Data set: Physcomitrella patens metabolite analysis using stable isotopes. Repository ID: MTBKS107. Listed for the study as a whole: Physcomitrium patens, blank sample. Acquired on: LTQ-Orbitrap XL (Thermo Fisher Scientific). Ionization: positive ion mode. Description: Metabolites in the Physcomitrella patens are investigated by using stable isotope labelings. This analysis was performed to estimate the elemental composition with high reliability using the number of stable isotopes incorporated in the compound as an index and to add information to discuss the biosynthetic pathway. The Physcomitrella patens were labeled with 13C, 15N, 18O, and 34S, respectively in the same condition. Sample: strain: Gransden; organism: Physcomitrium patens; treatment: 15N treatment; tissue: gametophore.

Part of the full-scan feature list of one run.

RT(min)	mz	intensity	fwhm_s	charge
23.13	785.344	4.2e4	13	-
23.13	446.087	4.0e4	10	-
23.13	367.274	3.4e4	10	1
23.13	483.072	2.7e4	10	-
23.16	458.223	5.1e4	8	-
23.16	441.197	2.7e4	8	-
23.20	363.211	5.8e4	10	-
23.23	486.218	6.1e4	10	1
23.26	354.176	6.0e4	10	1
23.26	376.223	5.5e4	10	-
23.26	378.217	5.1e4	10	-
23.26	377.220	4.5e4	10	-
23.26	473.202	3.0e4	10	-
23.26	225.060	2.9e4	45	-
23.29	449.111	1.2e5	10	1
23.29	231.050	9.6e4	10	1
23.29	249.061	8.0e4	10	-
23.29	434.202	4.6e4	10	-
23.29	448.103	2.6e4	8	-
23.32	440.249	1.4e5	10	1
23.32	767.333	1.2e5	9	1
23.32	576.302	8.0e4	26	1
23.32	407.173	7.6e4	9	-
23.32	604.333	3.4e4	11	-
23.36	183.185	1.9e5	7	-
23.36	415.160	1.9e5	11	1
23.36	433.171	1.2e5	11	1
23.36	397.149	4.6e4	9	-
23.36	487.090	3.9e4	9	-
23.36	532.276	2.8e4	18	-
23.36	478.229	2.5e4	9	-
23.40	440.213	1.2e5	40	1
23.40	625.244	6.1e4	11	1
23.40	127.112	3.1e4	12	-
23.40	621.257	2.7e4	14	1
23.44	490.229	9.3e4	10	-
23.44	455.191	7.9e4	10	-
23.44	617.261	3.1e4	14	1
23.44	621.248	2.7e4	8	1
23.47	492.244	1.5e5	9	1
23.47	183.191	4.5e4	7	-
23.47	362.228	3.6e4	7	-
23.47	727.288	3.1e4	11	-
23.47	639.239	3.0e4	9	-
23.50	318.139	2.0e5	9	2
23.50	320.133	1.5e5	9	2
23.50	1129.230	1.5e5	9	1
23.50	1128.432	1.4e5	9	1
23.50	1128.831	1.4e5	9	1
23.50	1129.030	1.2e5	9	1
23.50	101.107	7.3e4	9	-
23.50	319.635	5.4e4	7	-
23.50	184.183	3.7e4	9	-
23.50	428.360	2.8e4	5	-
23.52	1124.236	1.7e5	9	-
23.52	441.197	1.3e5	7	1
23.52	1128.632	1.2e5	9	1
23.52	323.211	8.9e4	7	-
23.52	1114.864	8.5e4	9	1
23.52	125.115	8.0e4	9	-
23.52	1123.638	7.8e4	9	-
23.52	125.093	7.0e4	9	-
23.52	125.137	6.9e4	9	-
23.52	1123.240	6.1e4	9	-
23.52	1123.041	5.4e4	9	-
23.52	125.159	5.4e4	9	-
23.52	1121.845	4.4e4	9	1
23.52	635.253	4.2e4	10	-
23.52	1122.245	3.5e4	5	-
23.52	947.347	2.8e4	9	3
23.52	1121.048	2.7e4	9	1
23.55	1124.036	1.5e5	9	-
23.55	1123.836	9.4e4	9	-
23.55	1123.439	8.8e4	9	-
23.55	1115.065	7.8e4	9	-
23.55	125.070	7.3e4	9	-
23.55	1136.414	7.1e4	9	1
23.55	1136.814	6.0e4	9	1
23.55	125.048	5.9e4	7	-
23.55	1114.663	5.6e4	9	1
23.55	1115.264	4.9e4	11	-
23.55	405.176	4.8e4	38	-
23.55	1136.216	4.6e4	9	1
23.55	1122.443	4.5e4	11	-
23.55	1135.816	4.2e4	7	-
23.55	1136.615	4.2e4	11	1
23.55	125.026	4.1e4	9	-
23.55	1121.647	3.6e4	7	1
23.55	125.181	3.5e4	7	-
23.55	125.004	3.3e4	7	-
23.55	1121.446	3.3e4	7	-
23.55	1135.616	3.2e4	7	-
23.55	1405.292	3.0e4	7	2
23.58	199.988	1.8e5	7	-
23.58	158.003	1.6e5	147	-
23.58	654.257	1.6e5	11	-
23.58	306.999	1.5e5	7	-
23.58	227.983	1.5e5	7	-
23.58	232.980	1.4e5	7	-
23.58	302.020	1.3e5	7	-
23.58	201.008	1.0e5	7	-
23.58	1136.015	5.7e4	9	1
23.58	386.015	4.9e4	7	-
23.58	492.317	4.6e4	6	-
23.58	265.972	4.4e4	7	-
23.58	1114.463	3.6e4	11	1
23.58	111.020	2.9e4	10	-
23.58	169.977	2.6e4	11	-
23.58	357.167	2.6e4	17	-
23.61	1114.424	2.9e4	8	1
23.65	1111.625	2.1e5	8	1
23.65	354.176	2.1e5	10	1
23.65	1111.225	2.1e5	8	1
23.65	1111.425	2.0e5	8	1
23.65	1110.826	1.8e5	8	1
23.65	1111.026	1.7e5	8	1
23.65	466.192	1.6e5	10	1
23.65	1110.626	1.5e5	8	-
23.65	1110.427	1.1e5	8	-
23.65	475.218	8.1e4	8	-
23.65	1110.228	7.8e4	10	-
23.65	1110.028	5.9e4	8	-
23.65	1109.829	5.6e4	8	-
23.65	553.286	5.1e4	10	-
23.65	535.275	4.8e4	10	-
23.65	431.155	4.4e4	20	-
23.65	449.166	3.9e4	10	-
23.65	570.312	3.5e4	8	-
23.65	1109.628	3.1e4	8	-
23.65	520.275	2.8e4	8	-
23.65	319.138	2.6e4	10	-
23.72	568.148	1.9e5	8	1
23.72	455.191	1.4e5	10	1
23.72	437.182	8.7e4	8	1
23.72	179.143	8.3e4	8	-
23.72	231.050	5.3e4	14	-
23.72	962.424	3.6e4	8	-
23.72	527.122	3.1e4	8	-
23.72	249.060	2.7e4	12	-
23.75	426.234	1.9e5	28	1
23.75	409.207	1.6e5	28	1
23.75	173.137	5.7e4	19	-
23.75	155.107	4.2e4	19	-
23.78	391.196	1.2e5	15	1
23.78	404.155	4.9e4	9	1
23.81	320.133	4.8e4	11	-
23.81	182.194	3.8e4	7	-
23.84	637.267	2.1e5	22	-
23.84	365.612	7.6e4	22	-
23.84	318.139	5.2e4	10	2
23.86	439.163	8.6e4	9	1
23.86	367.606	7.8e4	26	2
23.86	345.099	7.4e4	26	2
23.86	689.191	3.0e4	26	1
23.89	652.298	1.3e5	26	1
23.89	452.064	2.6e4	10	-
23.92	684.317	2.1e5	22	1
23.92	656.286	1.5e5	26	1
23.92	452.213	1.1e5	18	1
23.92	347.093	8.4e4	28	2
23.92	655.289	3.9e4	28	-
23.95	680.329	1.9e5	24	1
23.95	683.320	5.3e4	22	-
23.95	492.244	3.9e4	9	-
23.95	693.179	3.8e4	24	1
23.95	357.167	3.8e4	9	-
23.95	555.244	3.4e4	9	-
23.95	449.166	3.1e4	9	-
23.95	296.243	2.5e4	23	-
23.98	251.185	5.9e4	23	1
23.98	551.174	5.8e4	7	1
24.02	395.191	1.1e5	12	1
24.02	412.218	5.6e4	12	1
24.02	377.181	3.1e4	12	-
24.02	366.114	3.1e4	22	-
24.08	351.201	3.4e4	10	-
24.08	521.202	3.3e4	10	-
24.12	241.204	8.5e4	8	-
24.12	553.301	3.8e4	11	-
24.15	416.192	9.6e4	9	1
24.15	366.176	5.7e4	9	-
24.15	335.113	4.5e4	9	-
24.15	425.053	4.3e4	11	-
24.15	231.050	2.9e4	13	-
24.15	362.254	2.6e4	9	-
24.19	651.266	1.7e5	22	1
24.19	655.254	1.3e5	22	1
24.19	654.257	4.1e4	22	-
24.22	158.003	1.3e5	13	-
24.22	417.176	4.0e4	11	1
24.22	453.248	3.5e4	9	-
24.22	379.168	3.4e4	9	-
24.22	421.207	2.5e4	11	-
24.26	458.223	3.5e4	11	-
24.34	382.171	4.0e4	9	-
24.34	427.209	3.9e4	12	-
24.38	468.207	6.4e4	12	1
24.38	617.261	3.2e4	12	1
24.42	450.187	9.3e4	12	-
24.42	311.102	3.3e4	9	-
24.42	649.250	3.2e4	9	1
24.42	507.097	3.0e4	9	-
24.45	247.201	3.7e4	11	-
24.45	553.103	2.6e4	9	-
24.45	274.565	2.6e4	9	-
24.49	202.144	3.7e4	11	-
24.49	553.285	3.2e4	11	-
24.53	461.238	1.5e5	11	1
24.53	478.265	6.3e4	11	1
24.53	1124.634	2.5e4	17	-
24.57	1126.031	9.1e4	14	-
24.57	1125.831	8.8e4	14	1
24.57	1126.430	6.6e4	14	-
24.57	1125.632	6.3e4	18	1
24.57	1125.033	5.0e4	13	-
24.57	1125.233	4.7e4	16	-
24.57	505.314	3.0e4	13	1
24.60	498.218	3.9e4	8	-
24.64	305.172	1.1e5	10	1
24.70	352.233	2.7e4	52	-
24.70	490.229	2.7e4	11	1
24.72	320.133	1.5e5	14	2
24.72	318.139	1.4e5	10	2
24.72	319.635	4.2e4	12	-
24.72	591.245	3.8e4	8	1
24.75	367.606	1.2e5	19	2
24.75	365.612	1.0e5	17	2
24.75	521.202	3.9e4	9	-
24.75	483.223	3.5e4	10	1
24.75	635.252	3.2e4	20	-
24.75	367.108	2.7e4	21	-
24.75	1273.525	2.6e4	19	1
24.81	656.286	1.4e5	19	1
24.81	429.225	1.2e5	9	1
24.81	652.298	1.2e5	19	1
24.81	464.213	5.7e4	9	1
24.81	607.241	2.6e4	9	1
24.84	588.338	3.5e4	9	-
24.84	269.226	3.4e4	9	-
24.84	449.174	3.3e4	9	-
24.84	655.289	3.3e4	19	-
24.84	617.261	2.7e4	23	1
24.84	621.248	2.6e4	19	1
24.87	367.188	4.2e4	9	-
24.87	635.286	3.9e4	16	-
24.90	311.102	1.4e5	9	1
24.90	347.093	1.1e5	23	2
24.90	693.178	9.2e4	12	1
24.90	683.320	4.5e4	19	-
24.90	310.105	4.4e4	9	-
24.90	639.283	4.2e4	17	-
24.90	639.240	3.9e4	19	-
24.92	684.317	2.0e5	19	1
24.92	680.329	1.6e5	19	1
24.92	345.099	9.1e4	23	2
24.92	689.191	9.0e4	12	1
24.92	635.253	3.5e4	14	1
24.92	346.594	3.0e4	21	-
24.92	692.181	2.5e4	10	-
24.95	711.299	4.3e4	18	1
25.01	506.223	4.7e4	10	-
25.05	625.243	5.0e4	22	1
25.05	621.257	3.4e4	22	1
25.09	367.138	7.9e4	11	1
25.09	454.228	4.0e4	23	1
25.09	424.165	3.3e4	9	-
25.17	182.985	1.6e5	55	-
25.17	438.233	3.5e4	12	-
25.21	737.308	1.0e5	10	1
25.21	733.320	3.8e4	12	1
25.21	736.311	2.9e4	10	-
25.29	419.240	3.7e4	12	-
25.37	557.259	2.0e5	10	1
25.37	209.153	4.5e4	10	1
25.37	591.245	2.6e4	17	-
25.41	357.167	6.9e4	10	1
25.45	502.264	1.6e5	14	1
25.45	439.196	1.6e5	12	1
25.45	552.152	1.3e5	12	1
25.45	323.162	5.8e4	10	-
25.45	249.060	5.3e4	12	-
25.45	593.179	3.8e4	12	-
25.45	604.332	3.5e4	24	1
25.45	429.225	3.4e4	12	-
25.45	930.433	3.2e4	10	1
25.45	547.103	2.6e4	14	1
25.57	291.195	5.7e4	10	-
25.57	637.243	2.7e4	17	-
25.57	633.255	2.6e4	15	1
25.61	539.248	1.1e5	12	1
25.61	258.242	4.4e4	10	-
25.61	574.285	3.0e4	12	1
25.69	454.264	2.0e5	10	1
25.69	335.133	1.6e5	10	1
25.69	463.126	1.2e5	10	1
25.69	431.188	2.7e4	10	-
25.73	651.266	1.3e5	12	1
25.73	492.207	1.2e5	12	1
25.73	655.253	9.6e4	10	1
25.73	457.170	4.4e4	12	1
25.73	654.256	2.8e4	12	-
25.85	441.212	1.3e5	10	1
25.85	513.142	4.3e4	10	-
25.85	193.158	4.2e4	10	-
25.85	175.148	3.4e4	10	-
25.85	504.280	3.3e4	12	-
25.93	529.228	3.6e4	12	1
25.93	355.151	2.8e4	9	-
25.93	466.228	2.6e4	33	1
25.97	546.254	3.6e4	12	1
26.05	633.255	5.5e4	14	1
26.05	637.243	4.1e4	16	1
26.05	232.980	3.8e4	21	-
26.08	476.212	3.0e4	9	-
26.13	556.275	1.4e5	10	1
26.13	584.306	8.3e4	10	1
26.13	291.195	3.0e4	10	-
26.13	532.275	2.6e4	14	1
26.17	158.003	1.4e5	12	-
26.17	515.248	3.3e4	10	1
26.21	474.233	9.2e4	12	1
26.21	395.219	4.6e4	10	1
26.21	457.207	3.8e4	17	1
26.21	504.316	3.5e4	10	-
26.25	427.209	2.9e4	12	-
26.33	163.133	2.0e5	7	1
26.33	359.183	5.3e4	12	1
26.37	208.190	3.8e4	12	-
26.37	481.206	3.3e4	12	-
26.37	180.159	2.8e4	15	-
26.41	319.188	4.8e4	10	-
26.45	556.275	5.7e4	12	1
26.45	584.306	4.1e4	12	1
26.49	541.264	1.5e5	10	1
26.49	655.253	8.4e4	12	1
26.49	654.256	2.9e4	12	-
26.53	158.003	1.4e5	50	-
26.53	557.259	1.4e5	12	1
26.53	651.266	9.9e4	12	1
26.61	478.228	3.2e4	10	1
26.65	302.196	2.8e4	40	-
26.69	623.271	2.1e5	12	1
26.69	627.259	1.8e5	12	1
26.69	626.262	5.4e4	12	-
26.69	502.264	3.7e4	17	1
26.73	309.227	3.3e4	29	1
26.73	356.228	3.1e4	10	-
26.81	197.117	3.2e4	12	-
26.85	224.063	1.0e5	185	-
26.85	640.262	6.7e4	57	1
26.85	855.119	5.9e4	14	1
26.89	199.029	4.5e4	684	-
26.89	514.348	3.9e4	14	1
26.89	559.406	3.3e4	12	1
26.89	336.238	2.6e4	10	-
26.93	216.159	6.3e4	10	1
26.93	261.217	3.5e4	10	-
26.97	639.258	1.8e5	57	-
26.97	638.261	6.1e4	59	-
26.97	539.248	4.4e4	14	1
26.97	231.206	2.8e4	16	-
27.01	571.087	1.4e5	12	1
27.01	231.152	7.8e4	12	-
27.01	186.149	5.0e4	16	1
27.01	604.281	2.9e4	9	-
27.01	609.248	2.5e4	9	-
27.05	514.249	3.0e4	12	-
27.09	151.096	5.5e4	11	-
27.09	521.238	4.4e4	9	1
27.09	238.201	2.7e4	14	-
27.12	633.255	4.1e4	11	1
27.12	637.243	2.9e4	14	1
27.28	158.003	1.3e5	21	-
27.32	158.961	7.2e4	26	-
27.32	573.102	4.5e4	14	1
27.51	530.259	9.2e4	12	1
27.55	225.060	7.5e4	188	-
27.59	423.222	3.7e4	9	-
27.67	855.119	5.0e4	12	1
27.67	695.303	3.6e4	9	1
27.75	182.985	1.5e5	23	-
27.75	573.102	6.5e4	12	1
27.75	251.185	5.6e4	14	1
27.75	268.212	3.9e4	12	1
27.75	296.243	3.4e4	12	-
27.83	199.975	5.5e4	371	-
27.98	182.985	1.6e5	14	-
27.98	158.003	1.3e5	23	-
27.98	154.990	4.5e4	565	-
27.98	173.030	2.7e4	864	-
28.02	528.364	1.9e5	10	1
28.02	573.422	1.1e5	10	1
28.02	110.020	7.3e4	658	-
28.02	113.964	3.6e4	1109	-
28.06	275.162	1.4e5	12	1
28.18	182.985	1.6e5	43	-
28.18	158.961	6.6e4	40	-
28.22	573.102	3.0e4	14	1
28.33	552.301	3.2e4	20	1
28.41	280.227	9.5e4	11	1
